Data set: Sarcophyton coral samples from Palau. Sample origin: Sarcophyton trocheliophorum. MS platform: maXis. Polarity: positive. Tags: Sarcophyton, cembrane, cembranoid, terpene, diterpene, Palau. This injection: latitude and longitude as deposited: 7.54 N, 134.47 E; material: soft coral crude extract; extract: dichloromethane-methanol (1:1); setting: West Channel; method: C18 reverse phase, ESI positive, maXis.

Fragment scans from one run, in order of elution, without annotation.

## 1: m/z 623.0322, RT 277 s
m/z:623.0320, ab:100 / m/z:540.0038, ab:76 / m/z:558.0148, ab:28
m/z:477.9850, ab:28 / m/z:393.9636, ab:18 / m/z:475.9878, ab:16
m/z:455.9833, ab:14 / m/z:413.9721, ab:11 / m/z:415.9659, ab:10
m/z:541.0061, ab:8 / m/z:351.9501, ab:8 / m/z:331.9426, ab:7
m/z:457.9796, ab:5 / m/z:289.9301, ab:4

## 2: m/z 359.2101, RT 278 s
m/z:359.2102, ab:100 / m/z:187.0152, ab:52 / m/z:343.2132, ab:43
m/z:299.1491, ab:29 / m/z:357.1911, ab:28 / m/z:217.1000, ab:26
m/z:219.0808, ab:23 / m/z:327.1823, ab:22 / m/z:357.2273, ab:15
m/z:317.1970, ab:13 / m/z:159.0926, ab:12 / m/z:301.1627, ab:12
m/z:231.1171, ab:12 / m/z:131.0583, ab:11

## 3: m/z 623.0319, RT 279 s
m/z:623.0317, ab:100 / m/z:540.0041, ab:76 / m/z:477.9858, ab:31
m/z:558.0135, ab:25 / m/z:475.9894, ab:15 / m/z:455.9817, ab:15
m/z:393.9628, ab:15 / m/z:415.9663, ab:9 / m/z:413.9714, ab:9
m/z:541.0078, ab:9 / m/z:331.9435, ab:7 / m/z:351.9500, ab:6
m/z:289.9294, ab:5 / m/z:457.9773, ab:4

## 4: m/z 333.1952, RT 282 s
m/z:165.0671, ab:100 / m/z:203.0864, ab:33 / m/z:149.0704, ab:13
m/z:189.0687, ab:13 / m/z:177.0678, ab:11 / m/z:137.0685, ab:9
m/z:166.0702, ab:9 / m/z:283.1549, ab:7 / m/z:205.1026, ab:6
m/z:109.0708, ab:6 / m/z:191.0855, ab:6 / m/z:119.0557, ab:6
m/z:301.1670, ab:5 / m/z:217.1024, ab:4

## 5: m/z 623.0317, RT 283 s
m/z:623.0318, ab:100 / m/z:540.0043, ab:79 / m/z:477.9848, ab:31
m/z:558.0147, ab:27 / m/z:393.9628, ab:16 / m/z:475.9887, ab:15
m/z:455.9830, ab:15 / m/z:413.9692, ab:11 / m/z:415.9658, ab:11
m/z:541.0063, ab:9 / m/z:331.9432, ab:9 / m/z:351.9516, ab:5
m/z:289.9302, ab:5 / m/z:457.9781, ab:4

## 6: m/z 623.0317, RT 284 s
m/z:623.0308, ab:100 / m/z:540.0030, ab:81 / m/z:477.9852, ab:31
m/z:558.0146, ab:27 / m/z:393.9628, ab:15 / m/z:475.9894, ab:15
m/z:455.9819, ab:13 / m/z:415.9659, ab:11 / m/z:413.9693, ab:10
m/z:541.0042, ab:10 / m/z:331.9427, ab:9 / m/z:351.9490, ab:7
m/z:457.9772, ab:5 / m/z:289.9291, ab:4

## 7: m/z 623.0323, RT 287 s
m/z:623.0317, ab:100 / m/z:540.0036, ab:78 / m/z:477.9853, ab:30
m/z:558.0153, ab:25 / m/z:475.9892, ab:18 / m/z:393.9637, ab:16
m/z:455.9829, ab:14 / m/z:413.9704, ab:11 / m/z:415.9663, ab:11
m/z:541.0052, ab:10 / m/z:331.9426, ab:8 / m/z:351.9506, ab:6
m/z:289.9301, ab:5 / m/z:457.9793, ab:5

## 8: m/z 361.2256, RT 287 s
m/z:361.2260, ab:100 / m/z:359.2457, ab:99 / m/z:343.2141, ab:69
m/z:359.2107, ab:24 / m/z:344.2158, ab:12 / m/z:159.0941, ab:7
m/z:133.0725, ab:6 / m/z:107.0540, ab:5 / m/z:95.0516, ab:4
m/z:161.1100, ab:4 / m/z:157.0751, ab:4 / m/z:121.0719, ab:4
m/z:173.1100, ab:4 / m/z:131.0588, ab:4

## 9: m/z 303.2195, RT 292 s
m/z:119.0559, ab:100 / m/z:107.0539, ab:99 / m/z:145.0746, ab:90
m/z:133.0735, ab:86 / m/z:159.0923, ab:79 / m/z:105.0385, ab:75
m/z:121.0721, ab:70 / m/z:157.0764, ab:60 / m/z:147.0905, ab:58
m/z:131.0581, ab:51 / m/z:173.1096, ab:45 / m/z:93.0362, ab:43
m/z:135.0894, ab:43 / m/z:185.1100, ab:43

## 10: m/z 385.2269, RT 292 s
m/z:325.2016, ab:100 / m/z:385.2281, ab:24 / m/z:326.2045, ab:20
m/z:159.0926, ab:20 / m/z:119.0552, ab:19 / m/z:107.0543, ab:17
m/z:147.0896, ab:16 / m/z:157.0767, ab:15 / m/z:145.0756, ab:14
m/z:121.0732, ab:14 / m/z:171.0931, ab:14 / m/z:211.1275, ab:13
m/z:133.0737, ab:12 / m/z:183.0935, ab:10

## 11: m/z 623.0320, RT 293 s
m/z:623.0314, ab:100 / m/z:540.0041, ab:78 / m/z:477.9853, ab:29
m/z:558.0153, ab:24 / m/z:475.9887, ab:16 / m/z:393.9622, ab:16
m/z:455.9824, ab:15 / m/z:413.9698, ab:10 / m/z:415.9655, ab:9
m/z:541.0076, ab:9 / m/z:331.9436, ab:7 / m/z:351.9514, ab:5
m/z:289.9294, ab:5 / m/z:457.9787, ab:4

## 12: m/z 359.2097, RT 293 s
m/z:343.2141, ab:100 / m/z:299.1473, ab:42 / m/z:359.2088, ab:37
m/z:179.0819, ab:21 / m/z:357.1954, ab:14 / m/z:344.2164, ab:11
m/z:275.1479, ab:8 / m/z:145.0759, ab:6 / m/z:159.0924, ab:6
m/z:133.0352, ab:6 / m/z:171.0959, ab:5 / m/z:341.1990, ab:5
m/z:147.0892, ab:5 / m/z:197.1108, ab:5

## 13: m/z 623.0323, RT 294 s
m/z:623.0317, ab:100 / m/z:540.0040, ab:88 / m/z:477.9842, ab:36
m/z:558.0148, ab:30 / m/z:393.9633, ab:22 / m/z:475.9890, ab:18
m/z:455.9825, ab:17 / m/z:413.9699, ab:12 / m/z:415.9659, ab:12
m/z:331.9431, ab:11 / m/z:541.0074, ab:10 / m/z:351.9513, ab:7
m/z:289.9292, ab:6 / m/z:457.9803, ab:5

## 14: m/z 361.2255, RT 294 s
m/z:361.2256, ab:100 / m/z:343.2140, ab:72 / m/z:344.2175, ab:15
m/z:359.2101, ab:14 / m/z:359.2416, ab:6 / m/z:299.1496, ab:4
m/z:107.0541, ab:4 / m/z:105.0396, ab:4 / m/z:133.0728, ab:3
m/z:179.0821, ab:3 / m/z:145.0774, ab:3 / m/z:121.0701, ab:3
m/z:135.0904, ab:3 / m/z:161.1091, ab:3

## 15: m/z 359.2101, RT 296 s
m/z:343.2142, ab:100 / m/z:313.2016, ab:48 / m/z:359.2094, ab:37
m/z:243.1197, ab:27 / m/z:341.1983, ab:19 / m/z:325.2014, ab:15
m/z:344.2184, ab:13 / m/z:191.0833, ab:13 / m/z:357.1928, ab:12
m/z:327.1806, ab:9 / m/z:299.1507, ab:8 / m/z:121.0724, ab:7
m/z:357.2283, ab:7 / m/z:341.2344, ab:7

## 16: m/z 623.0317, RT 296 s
m/z:623.0311, ab:100 / m/z:540.0040, ab:86 / m/z:477.9849, ab:31
m/z:558.0148, ab:28 / m/z:475.9891, ab:20 / m/z:393.9627, ab:17
m/z:455.9820, ab:16 / m/z:413.9702, ab:12 / m/z:415.9659, ab:12
m/z:331.9432, ab:9 / m/z:541.0050, ab:9 / m/z:351.9506, ab:6
m/z:457.9774, ab:5 / m/z:289.9292, ab:5

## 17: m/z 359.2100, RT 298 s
m/z:343.2142, ab:100 / m/z:359.2109, ab:32 / m/z:357.2313, ab:30
m/z:344.2183, ab:11 / m/z:357.1942, ab:10 / m/z:313.2010, ab:9
m/z:341.1978, ab:7 / m/z:341.2304, ab:5 / m/z:243.1181, ab:5
m/z:159.0917, ab:5 / m/z:303.1520, ab:4 / m/z:325.1986, ab:4
m/z:107.0547, ab:4 / m/z:131.0568, ab:4

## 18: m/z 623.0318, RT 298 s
m/z:623.0319, ab:100 / m/z:540.0046, ab:78 / m/z:477.9854, ab:30
m/z:558.0151, ab:25 / m/z:393.9635, ab:17 / m/z:475.9891, ab:15
m/z:455.9818, ab:13 / m/z:415.9649, ab:10 / m/z:413.9698, ab:9
m/z:331.9444, ab:9 / m/z:541.0065, ab:7 / m/z:351.9512, ab:6
m/z:289.9302, ab:6 / m/z:457.9780, ab:5

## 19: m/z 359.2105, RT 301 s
m/z:243.1192, ab:100 / m/z:343.2148, ab:44 / m/z:327.1818, ab:29
m/z:244.1220, ab:14 / m/z:359.2088, ab:13 / m/z:315.1802, ab:5
m/z:328.1882, ab:5 / m/z:231.1185, ab:5 / m/z:344.2161, ab:5
m/z:188.0956, ab:4 / m/z:357.1940, ab:3

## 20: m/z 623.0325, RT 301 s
m/z:623.0317, ab:100 / m/z:540.0037, ab:82 / m/z:477.9850, ab:30
m/z:558.0150, ab:26 / m/z:475.9887, ab:16 / m/z:393.9641, ab:15
m/z:455.9830, ab:15 / m/z:413.9713, ab:10 / m/z:415.9648, ab:9
m/z:541.0085, ab:9 / m/z:331.9438, ab:9 / m/z:351.9511, ab:6
m/z:457.9775, ab:5 / m/z:289.9292, ab:4

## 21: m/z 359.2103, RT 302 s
m/z:343.2137, ab:100 / m/z:243.1183, ab:86 / m/z:327.1821, ab:33
m/z:359.2112, ab:29 / m/z:244.1221, ab:11 / m/z:344.2178, ab:11
m/z:357.1950, ab:8 / m/z:328.1837, ab:7 / m/z:357.2320, ab:6
m/z:147.0910, ab:5 / m/z:145.0768, ab:5 / m/z:301.1349, ab:4
m/z:315.1820, ab:4 / m/z:149.0706, ab:4

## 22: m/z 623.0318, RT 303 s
m/z:623.0323, ab:100 / m/z:540.0042, ab:80 / m/z:477.9855, ab:30
m/z:558.0145, ab:27 / m/z:475.9895, ab:18 / m/z:393.9629, ab:17
m/z:455.9825, ab:15 / m/z:413.9702, ab:10 / m/z:415.9662, ab:9
m/z:541.0081, ab:9 / m/z:331.9427, ab:9 / m/z:351.9514, ab:6
m/z:289.9303, ab:5 / m/z:457.9783, ab:4

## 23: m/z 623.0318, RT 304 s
m/z:623.0316, ab:100 / m/z:540.0040, ab:76 / m/z:477.9855, ab:30
m/z:558.0142, ab:24 / m/z:475.9905, ab:18 / m/z:393.9630, ab:17
m/z:455.9820, ab:15 / m/z:413.9693, ab:10 / m/z:541.0056, ab:10
m/z:415.9659, ab:9 / m/z:331.9431, ab:7 / m/z:351.9501, ab:6
m/z:457.9791, ab:5 / m/z:289.9302, ab:4

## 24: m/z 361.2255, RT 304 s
m/z:361.2256, ab:100 / m/z:343.2140, ab:72 / m/z:359.2464, ab:18
m/z:344.2161, ab:13 / m/z:359.2100, ab:12 / m/z:145.0746, ab:4
m/z:149.0704, ab:4 / m/z:105.0383, ab:4 / m/z:243.1182, ab:4
m/z:147.0901, ab:3 / m/z:159.0925, ab:3 / m/z:121.0718, ab:3
m/z:341.1668, ab:2 / m/z:133.0737, ab:2

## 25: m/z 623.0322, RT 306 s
m/z:623.0320, ab:100 / m/z:540.0037, ab:76 / m/z:477.9854, ab:30
m/z:558.0149, ab:25 / m/z:393.9634, ab:17 / m/z:455.9826, ab:16
m/z:475.9890, ab:16 / m/z:413.9707, ab:11 / m/z:415.9656, ab:10
m/z:541.0058, ab:8 / m/z:331.9431, ab:8 / m/z:351.9505, ab:6
m/z:289.9298, ab:5 / m/z:457.9780, ab:4

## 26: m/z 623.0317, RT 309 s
m/z:623.0316, ab:100 / m/z:540.0038, ab:72 / m/z:477.9852, ab:28
m/z:558.0142, ab:23 / m/z:475.9892, ab:16 / m/z:455.9831, ab:15
m/z:393.9634, ab:13 / m/z:415.9664, ab:11 / m/z:413.9708, ab:10
m/z:541.0058, ab:9 / m/z:331.9433, ab:8 / m/z:351.9486, ab:6
m/z:457.9775, ab:5 / m/z:289.9302, ab:5

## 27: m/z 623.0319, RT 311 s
m/z:623.0314, ab:100 / m/z:540.0042, ab:75 / m/z:477.9858, ab:28
m/z:558.0154, ab:27 / m/z:475.9891, ab:15 / m/z:455.9825, ab:15
m/z:393.9625, ab:14 / m/z:413.9706, ab:10 / m/z:415.9658, ab:10
m/z:541.0052, ab:9 / m/z:331.9428, ab:6 / m/z:351.9500, ab:5
m/z:289.9301, ab:4 / m/z:457.9783, ab:4

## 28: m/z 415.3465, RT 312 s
m/z:115.0567, ab:100 / m/z:116.0408, ab:35 / m/z:70.0278, ab:21
m/z:133.0689, ab:11 / m/z:379.3241, ab:10 / m/z:380.3069, ab:9
m/z:141.0405, ab:7 / m/z:398.3199, ab:6 / m/z:158.0572, ab:5
m/z:97.0687, ab:5 / m/z:113.0423, ab:5 / m/z:415.3427, ab:5
m/z:397.3369, ab:3

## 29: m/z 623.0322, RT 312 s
m/z:623.0317, ab:100 / m/z:540.0041, ab:81 / m/z:477.9853, ab:27
m/z:558.0150, ab:25 / m/z:475.9886, ab:16 / m/z:455.9818, ab:15
m/z:393.9626, ab:15 / m/z:413.9700, ab:11 / m/z:415.9655, ab:10
m/z:541.0067, ab:10 / m/z:331.9431, ab:8 / m/z:351.9507, ab:6
m/z:457.9783, ab:5 / m/z:289.9297, ab:4

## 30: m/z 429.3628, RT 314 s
m/z:129.0744, ab:100 / m/z:130.0584, ab:69 / m/z:429.3620, ab:52
m/z:147.0868, ab:52 / m/z:84.0459, ab:49 / m/z:411.3513, ab:19
m/z:367.1781, ab:16 / m/z:116.0408, ab:15 / m/z:427.2016, ab:13
m/z:412.3555, ab:9 / m/z:371.1800, ab:8 / m/z:155.0578, ab:7
m/z:393.3398, ab:7 / m/z:131.0602, ab:7

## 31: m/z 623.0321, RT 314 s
m/z:623.0316, ab:100 / m/z:540.0036, ab:82 / m/z:477.9848, ab:30
m/z:558.0140, ab:27 / m/z:475.9894, ab:17 / m/z:393.9617, ab:16
m/z:455.9831, ab:15 / m/z:413.9696, ab:12 / m/z:415.9655, ab:10
m/z:541.0066, ab:8 / m/z:331.9434, ab:7 / m/z:351.9499, ab:6
m/z:457.9777, ab:5 / m/z:289.9312, ab:4

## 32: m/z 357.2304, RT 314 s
m/z:357.2291, ab:100 / m/z:355.1786, ab:41 / m/z:343.2144, ab:30
m/z:355.2144, ab:27 / m/z:145.0741, ab:18 / m/z:155.0594, ab:15
m/z:339.1516, ab:15 / m/z:157.0775, ab:14 / m/z:143.0600, ab:14
m/z:341.1641, ab:12 / m/z:131.0585, ab:12 / m/z:325.1720, ab:11
m/z:133.0715, ab:11 / m/z:159.0930, ab:10

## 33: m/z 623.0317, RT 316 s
m/z:623.0324, ab:100 / m/z:540.0041, ab:83 / m/z:477.9858, ab:36
m/z:558.0143, ab:31 / m/z:393.9630, ab:20 / m/z:475.9883, ab:18
m/z:455.9818, ab:17 / m/z:413.9712, ab:14 / m/z:541.0068, ab:11
m/z:415.9661, ab:10 / m/z:331.9424, ab:9 / m/z:351.9499, ab:7
m/z:327.2172, ab:7 / m/z:343.1853, ab:7

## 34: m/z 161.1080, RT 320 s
m/z:129.0410, ab:100 / m/z:105.0383, ab:81 / m/z:91.0204, ab:62
m/z:119.0563, ab:50 / m/z:128.0324, ab:44 / m/z:131.0576, ab:43
m/z:144.0664, ab:42 / m/z:117.0403, ab:39 / m/z:115.0244, ab:39
m/z:130.0471, ab:30 / m/z:103.0224, ab:26 / m/z:79.0181, ab:22
m/z:116.0310, ab:21 / m/z:145.0729, ab:19

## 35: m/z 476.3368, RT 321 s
m/z:343.1839, ab:100 / m/z:361.1956, ab:53 / m/z:325.1733, ab:29
m/z:344.1873, ab:24 / m/z:306.1980, ab:22 / m/z:362.1995, ab:14
m/z:306.6998, ab:12 / m/z:269.2124, ab:10 / m/z:379.2083, ab:8
m/z:326.1759, ab:8 / m/z:161.1082, ab:8 / m/z:149.1070, ab:8
m/z:287.2230, ab:6 / m/z:147.0900, ab:6

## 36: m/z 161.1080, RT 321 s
m/z:105.0386, ab:100 / m/z:129.0416, ab:99 / m/z:91.0205, ab:71
m/z:119.0562, ab:58 / m/z:131.0568, ab:49 / m/z:128.0334, ab:47
m/z:117.0400, ab:34 / m/z:115.0230, ab:27 / m/z:103.0228, ab:25
m/z:120.0607, ab:25 / m/z:133.0718, ab:24 / m/z:79.0186, ab:23
m/z:144.0685, ab:23 / m/z:130.0480, ab:22

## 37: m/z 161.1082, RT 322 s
m/z:129.0415, ab:100 / m/z:119.0565, ab:88 / m/z:105.0376, ab:75
m/z:91.0205, ab:72 / m/z:128.0334, ab:43 / m/z:131.0577, ab:35
m/z:133.0732, ab:27 / m/z:117.0394, ab:25 / m/z:115.0244, ab:23
m/z:144.0679, ab:23 / m/z:103.0224, ab:18 / m/z:161.1064, ab:16
m/z:130.0453, ab:15 / m/z:79.0184, ab:14

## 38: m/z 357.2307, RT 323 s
m/z:357.2308, ab:100 / m/z:327.2167, ab:9 / m/z:355.1777, ab:3
m/z:147.0904, ab:2 / m/z:328.2219, ab:2 / m/z:355.2072, ab:1
m/z:303.1476, ab:1 / m/z:217.1016, ab:1 / m/z:129.0426, ab:1
m/z:159.0955, ab:1 / m/z:341.1664, ab:1 / m/z:191.0842, ab:1
m/z:133.0730, ab:1 / m/z:213.0593, ab:1

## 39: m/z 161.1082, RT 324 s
m/z:105.0388, ab:100 / m/z:129.0411, ab:69 / m/z:91.0209, ab:41
m/z:119.0560, ab:34 / m/z:128.0336, ab:33 / m/z:130.0476, ab:26
m/z:131.0586, ab:25 / m/z:115.0246, ab:20 / m/z:144.0662, ab:20
m/z:117.0387, ab:19 / m/z:133.0722, ab:15 / m/z:145.0735, ab:14
m/z:143.0564, ab:14 / m/z:77.0031, ab:11

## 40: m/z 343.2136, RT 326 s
m/z:343.2137, ab:100 / m/z:159.0929, ab:28 / m/z:145.0757, ab:24
m/z:185.1105, ab:24 / m/z:304.2521, ab:21 / m/z:147.0902, ab:21
m/z:133.0730, ab:19 / m/z:157.0770, ab:18 / m/z:299.1829, ab:18
m/z:269.2111, ab:17 / m/z:107.0546, ab:17 / m/z:171.0931, ab:16
m/z:119.0558, ab:16 / m/z:173.1088, ab:16

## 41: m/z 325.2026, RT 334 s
m/z:325.2023, ab:100 / m/z:249.0876, ab:15 / m/z:294.1139, ab:15
m/z:241.0954, ab:14 / m/z:255.0968, ab:13 / m/z:137.0331, ab:12
m/z:248.1073, ab:11 / m/z:243.0862, ab:9 / m/z:271.1099, ab:9
m/z:105.0384, ab:9 / m/z:145.0749, ab:9 / m/z:133.0741, ab:9
m/z:107.0541, ab:8 / m/z:257.0852, ab:8

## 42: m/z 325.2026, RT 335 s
m/z:325.2021, ab:100 / m/z:145.0747, ab:20 / m/z:267.1964, ab:16
m/z:294.1139, ab:15 / m/z:241.0968, ab:15 / m/z:133.0736, ab:14
m/z:171.0931, ab:13 / m/z:105.0386, ab:12 / m/z:248.1067, ab:12
m/z:159.0923, ab:12 / m/z:107.0546, ab:12 / m/z:157.0768, ab:10
m/z:119.0554, ab:10 / m/z:309.2065, ab:10

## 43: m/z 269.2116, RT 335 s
m/z:157.0768, ab:100 / m/z:269.2111, ab:98 / m/z:171.0939, ab:94
m/z:159.0927, ab:91 / m/z:119.0558, ab:81 / m/z:105.0380, ab:77
m/z:185.1099, ab:76 / m/z:145.0752, ab:71 / m/z:199.1274, ab:66
m/z:143.0586, ab:66 / m/z:213.1441, ab:60 / m/z:169.0778, ab:56
m/z:107.0546, ab:54 / m/z:211.1293, ab:54

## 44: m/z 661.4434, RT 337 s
m/z:343.2143, ab:100 / m/z:325.2031, ab:33 / m/z:359.1809, ab:32
m/z:341.1968, ab:31 / m/z:327.2183, ab:27 / m/z:326.2079, ab:20
m/z:344.2177, ab:16 / m/z:357.1950, ab:15 / m/z:377.1903, ab:13
m/z:661.4431, ab:11 / m/z:342.2040, ab:11 / m/z:339.1816, ab:8
m/z:359.2458, ab:8 / m/z:360.1844, ab:8

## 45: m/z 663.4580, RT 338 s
m/z:343.2136, ab:100 / m/z:326.2099, ab:54 / m/z:325.2025, ab:54
m/z:341.1976, ab:36 / m/z:327.2171, ab:31 / m/z:344.2179, ab:24
m/z:359.1810, ab:24 / m/z:359.2455, ab:16 / m/z:661.4457, ab:13
m/z:377.1917, ab:12 / m/z:345.2274, ab:12 / m/z:188.0961, ab:11
m/z:342.2022, ab:11 / m/z:243.1195, ab:8

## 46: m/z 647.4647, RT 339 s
m/z:327.2183, ab:100 / m/z:328.2217, ab:25 / m/z:325.2030, ab:25
m/z:343.2135, ab:17 / m/z:326.2085, ab:15 / m/z:329.2331, ab:15
m/z:341.1985, ab:6 / m/z:345.1989, ab:5 / m/z:363.2114, ab:4
m/z:645.4465, ab:3 / m/z:502.4951, ab:3 / m/z:344.2164, ab:3
m/z:520.5051, ab:3

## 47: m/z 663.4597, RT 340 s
m/z:343.2141, ab:100 / m/z:359.2465, ab:61 / m/z:325.2030, ab:42
m/z:326.2108, ab:38 / m/z:359.1799, ab:35 / m/z:341.1978, ab:32
m/z:344.2176, ab:21 / m/z:327.2176, ab:18 / m/z:341.1703, ab:17
m/z:377.1912, ab:15 / m/z:360.2500, ab:15 / m/z:297.1699, ab:9
m/z:661.4445, ab:8 / m/z:345.2277, ab:8

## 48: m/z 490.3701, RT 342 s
m/z:490.3701, ab:100 / m/z:104.0754, ab:58 / m/z:132.0743, ab:19
m/z:105.0785, ab:4

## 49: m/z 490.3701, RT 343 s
m/z:490.3701, ab:100 / m/z:104.0754, ab:59 / m/z:132.0744, ab:19
m/z:105.0787, ab:3

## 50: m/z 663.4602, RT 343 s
m/z:343.2143, ab:100 / m/z:297.1698, ab:44 / m/z:344.2177, ab:24
m/z:325.2028, ab:15 / m/z:341.1982, ab:10 / m/z:298.1729, ab:9
m/z:326.2085, ab:8 / m/z:311.1870, ab:6 / m/z:359.2456, ab:5
m/z:345.2258, ab:5 / m/z:133.0348, ab:4

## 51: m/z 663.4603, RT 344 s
m/z:343.2142, ab:100 / m/z:297.1702, ab:35 / m/z:325.2031, ab:28
m/z:344.2178, ab:23 / m/z:326.2084, ab:13 / m/z:341.1979, ab:10
m/z:298.1735, ab:7 / m/z:345.2260, ab:6 / m/z:311.1857, ab:6
m/z:359.1804, ab:3

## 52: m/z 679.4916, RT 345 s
m/z:359.2465, ab:100 / m/z:359.1813, ab:29 / m/z:360.2500, ab:28
m/z:341.1684, ab:25 / m/z:357.1944, ab:13 / m/z:357.2313, ab:13
m/z:343.2133, ab:10 / m/z:361.2252, ab:10 / m/z:360.1831, ab:6
m/z:377.1904, ab:6 / m/z:342.1736, ab:6 / m/z:358.2300, ab:6
m/z:677.4380, ab:5 / m/z:360.2118, ab:4

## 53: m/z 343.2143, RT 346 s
m/z:343.2136, ab:100 / m/z:107.0543, ab:30 / m/z:133.0740, ab:27
m/z:119.0561, ab:27 / m/z:341.1962, ab:26 / m/z:145.0741, ab:25
m/z:121.0725, ab:24 / m/z:105.0386, ab:21 / m/z:93.0361, ab:20
m/z:91.0203, ab:18 / m/z:131.0573, ab:18 / m/z:302.2344, ab:14
m/z:249.0986, ab:14 / m/z:143.0584, ab:14

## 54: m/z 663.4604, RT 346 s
m/z:343.2141, ab:100 / m/z:325.2026, ab:37 / m/z:344.2177, ab:22
m/z:326.2081, ab:14 / m/z:297.1702, ab:13 / m/z:341.1983, ab:9
m/z:345.2285, ab:9 / m/z:283.1516, ab:5 / m/z:359.1798, ab:5
m/z:327.2130, ab:4 / m/z:661.4444, ab:3 / m/z:342.2021, ab:3

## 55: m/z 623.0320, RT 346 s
m/z:623.0313, ab:100 / m/z:540.0035, ab:72 / m/z:477.9855, ab:28
m/z:558.0145, ab:23 / m/z:475.9896, ab:16 / m/z:393.9637, ab:16
m/z:455.9824, ab:12 / m/z:413.9698, ab:11 / m/z:154.9856, ab:9
m/z:415.9665, ab:9 / m/z:541.0052, ab:8 / m/z:252.9718, ab:8
m/z:331.9438, ab:8 / m/z:351.9508, ab:6

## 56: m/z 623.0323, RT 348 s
m/z:623.0320, ab:100 / m/z:540.0043, ab:77 / m/z:477.9858, ab:30
m/z:558.0145, ab:25 / m/z:475.9890, ab:15 / m/z:393.9635, ab:14
m/z:455.9835, ab:13 / m/z:415.9666, ab:10 / m/z:413.9698, ab:10
m/z:541.0070, ab:10 / m/z:331.9427, ab:8 / m/z:325.2035, ab:7
m/z:154.9859, ab:7 / m/z:351.9520, ab:5

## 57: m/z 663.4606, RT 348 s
m/z:343.2154, ab:100 / m/z:359.2465, ab:67 / m/z:341.1966, ab:53
m/z:359.1800, ab:53 / m/z:341.1709, ab:50 / m/z:661.4472, ab:46
m/z:325.2030, ab:44 / m/z:345.2286, ab:37 / m/z:663.4606, ab:36
m/z:327.2156, ab:33 / m/z:104.0753, ab:23 / m/z:342.2043, ab:22
m/z:361.1897, ab:17 / m/z:360.1812, ab:16

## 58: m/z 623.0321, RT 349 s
m/z:623.0319, ab:100 / m/z:540.0042, ab:82 / m/z:477.9856, ab:32
m/z:558.0154, ab:27 / m/z:393.9633, ab:18 / m/z:475.9897, ab:18
m/z:455.9820, ab:17 / m/z:413.9697, ab:13 / m/z:415.9678, ab:11
m/z:541.0075, ab:11 / m/z:331.9444, ab:10 / m/z:351.9503, ab:7
m/z:289.9307, ab:6 / m/z:457.9777, ab:5

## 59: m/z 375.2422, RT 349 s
m/z:375.2414, ab:100 / m/z:277.1638, ab:16 / m/z:278.1644, ab:2
m/z:373.2256, ab:2 / m/z:373.1942, ab:1 / m/z:331.2172, ab:1
m/z:133.0743, ab:1 / m/z:345.1947, ab:1 / m/z:197.1120, ab:1
m/z:107.0526, ab:1 / m/z:171.0922, ab:1 / m/z:163.0467, ab:1
m/z:159.0921, ab:1 / m/z:119.0556, ab:1

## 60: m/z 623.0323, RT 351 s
m/z:623.0318, ab:100 / m/z:540.0040, ab:78 / m/z:477.9854, ab:30
m/z:558.0158, ab:27 / m/z:393.9637, ab:17 / m/z:475.9890, ab:17
m/z:455.9810, ab:15 / m/z:415.9650, ab:12 / m/z:413.9699, ab:11
m/z:541.0072, ab:9 / m/z:331.9428, ab:8 / m/z:351.9506, ab:6
m/z:289.9306, ab:6 / m/z:325.2034, ab:5
